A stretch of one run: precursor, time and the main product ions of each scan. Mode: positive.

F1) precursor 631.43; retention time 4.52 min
51.20	19
64.14	14
85.44	17
92.27	21
108.12	14
152.44	18
154.08	17
154.09	18
183.12	45
201.12	100
202.12	21
202.15	14
215.20	18
224.88	23
233.12	18
313.21	37
314.23	20
319.24	23
345.70	15
396.84	21
401.25	32
403.25	15
419.82	20
431.32	21
439.83	17
457.80	22
464.96	20
478.80	16
492.83	15
504.87	18
507.78	16
513.32	15
524.78	18
541.78	15
631.43	29
631.44	14

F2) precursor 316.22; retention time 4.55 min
45.23	14
71.53	11
95.09	15
100.04	12
101.03	14
102.09	100
110.06	14
112.03	14
119.12	16
122.10	11
125.55	11
128.62	12
137.10	11
138.09	43
143.04	10
154.09	18
165.11	14
168.11	11
173.05	19
176.94	22
183.10	15
184.09	12
184.11	10
189.05	17
201.12	14
209.05	12
210.15	11
213.88	17
215.06	10
215.89	18
242.92	18
251.16	11
259.16	15
279.89	14
296.91	12
297.92	15

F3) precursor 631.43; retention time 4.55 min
48.18	18
75.52	15
89.17	20
100.04	19
113.09	14
136.08	15
138.08	14
140.08	13
141.07	17
143.58	15
154.09	16
165.10	35
166.10	14
168.10	14
168.99	16
180.33	15
183.82	18
198.18	15
201.12	100
202.13	49
214.18	27
283.12	14
313.21	71
314.21	26
319.23	33
319.27	13
320.23	14
320.26	15
327.23	13
342.24	14
383.24	13
401.24	18
409.79	14
524.89	14
541.28	14
631.43	26

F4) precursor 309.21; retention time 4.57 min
77.26	14
81.05	13
91.06	11
95.06	13
95.09	25
100.04	31
102.09	100
103.05	11
103.10	20
112.04	32
112.08	26
113.08	13
122.10	14
124.07	11
127.03	12
138.09	26
140.07	15
140.11	11
152.09	11
152.99	13
154.09	23
156.10	14
161.90	12
168.11	15
183.12	14
201.12	21
206.90	13
208.92	13
222.45	12
230.93	26
234.91	12
244.86	12
250.91	12
253.88	12
254.87	11
281.89	13

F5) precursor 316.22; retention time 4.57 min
49.24	18
54.41	15
57.28	21
58.57	16
88.84	15
93.07	18
95.08	29
95.80	21
100.04	100
100.06	17
100.06	21
101.04	15
101.26	18
102.09	90
103.09	30
110.10	23
135.95	18
137.10	47
137.13	19
138.09	33
140.07	20
140.10	17
144.93	18
149.06	18
154.09	23
154.11	17
165.10	30
179.07	17
200.42	24
201.06	15
201.12	65
201.94	18
213.88	17
215.10	16
283.40	19
311.38	19

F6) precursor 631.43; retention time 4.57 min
74.04	8
102.09	22
106.22	9
109.06	9
119.13	8
120.08	8
121.11	8
122.10	9
123.10	9
126.82	10
136.25	8
150.37	9
154.09	15
165.10	14
182.05	8
183.11	22
186.13	8
189.46	8
198.96	8
201.12	100
202.12	23
203.13	9
214.18	20
283.12	13
291.70	9
311.24	10
313.21	26
314.22	11
319.23	28
320.24	8
340.37	10
401.23	14
401.73	11
402.25	10
631.44	32
631.53	8

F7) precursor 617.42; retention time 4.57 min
91.41	19
102.09	38
112.04	17
123.09	11
137.11	25
138.09	11
154.09	23
165.10	37
166.09	11
169.12	13
183.11	23
183.13	17
188.12	12
201.12	100
202.12	22
214.18	21
268.01	11
288.05	12
290.47	11
301.13	12
305.18	14
305.22	24
313.21	49
314.20	12
315.22	11
330.94	15
378.99	14
388.64	14
401.24	33
430.25	13
460.75	16
483.25	13
508.58	14
513.32	17
548.75	13
617.42	17

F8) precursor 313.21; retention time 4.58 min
49.51	28
51.38	22
54.45	22
58.09	25
58.87	21
59.79	25
83.63	32
85.58	25
86.10	24
89.16	24
95.09	100
96.56	25
99.89	25
100.04	48
102.09	49
110.41	23
119.13	24
122.09	23
128.03	22
128.07	22
136.72	36
142.07	28
146.11	23
154.08	24
175.77	23
183.11	41
184.09	29
201.13	97
209.87	29
243.42	25
260.94	27
261.93	24
283.12	25
295.91	31
297.91	23
312.93	22

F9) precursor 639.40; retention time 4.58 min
122.05	20
126.02	21
127.04	20
153.04	24
163.74	24
168.59	28
181.06	20
195.12	24
200.17	23
208.09	24
210.12	20
223.12	27
225.12	20
253.17	19
253.22	22
254.19	24
274.77	20
278.13	31
279.13	44
313.32	27
332.02	23
332.87	20
335.20	20
335.97	20
336.22	21
410.86	20
430.86	21
453.29	36
466.86	20
494.29	20
545.53	23
553.32	100
554.33	24
557.75	20
637.42	21
639.40	92

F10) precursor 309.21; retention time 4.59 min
47.90	9
57.65	10
91.32	12
92.71	9
95.09	9
96.09	9
98.56	11
100.04	32
100.39	9
100.81	10
102.09	100
103.09	9
104.04	9
109.10	11
110.10	9
110.39	10
112.04	20
113.10	15
122.10	11
126.05	10
129.02	10
137.11	11
138.09	14
146.12	10
154.08	14
165.10	22
169.10	19
184.10	15
199.27	12
201.13	44
201.15	17
214.18	15
222.92	9
243.90	10
248.88	10
251.90	9

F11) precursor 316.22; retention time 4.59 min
53.54	15
63.38	12
73.36	11
77.69	15
84.55	11
91.27	12
95.09	11
95.70	13
100.04	31
102.09	100
104.11	11
112.04	12
121.09	13
123.62	12
138.01	11
138.09	13
139.09	21
140.07	13
142.07	15
145.55	13
154.09	32
155.11	12
165.10	13
165.42	11
170.59	11
179.95	11
188.47	16
201.12	35
214.18	21
216.94	14
260.89	11
277.85	12
278.91	13
282.92	25
293.40	11
295.91	12

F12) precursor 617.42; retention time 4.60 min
46.44	5
86.84	5
89.81	6
100.04	5
102.09	18
105.10	5
112.04	6
113.10	17
113.12	5
132.74	6
132.83	6
154.09	11
165.11	11
183.11	7
183.18	7
187.10	11
201.12	100
202.13	13
214.18	25
260.93	7
283.13	6
287.23	6
305.22	18
306.22	10
313.21	40
315.24	6
387.22	12
401.24	21
402.24	12
402.27	5
402.30	7
469.09	5
497.81	6
500.05	6
513.33	7
617.43	12

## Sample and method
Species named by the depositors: Actinomyces
Mass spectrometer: maXis
Study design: Fractions of extracts from 39 marine-derived actinomycete bacterial strains were analysed by LC-MS for natural product discovery. Solvent blanks are interspersed between samples. No experimental comparison is designed.
Study: ICBG Stuffs Upload
Accession: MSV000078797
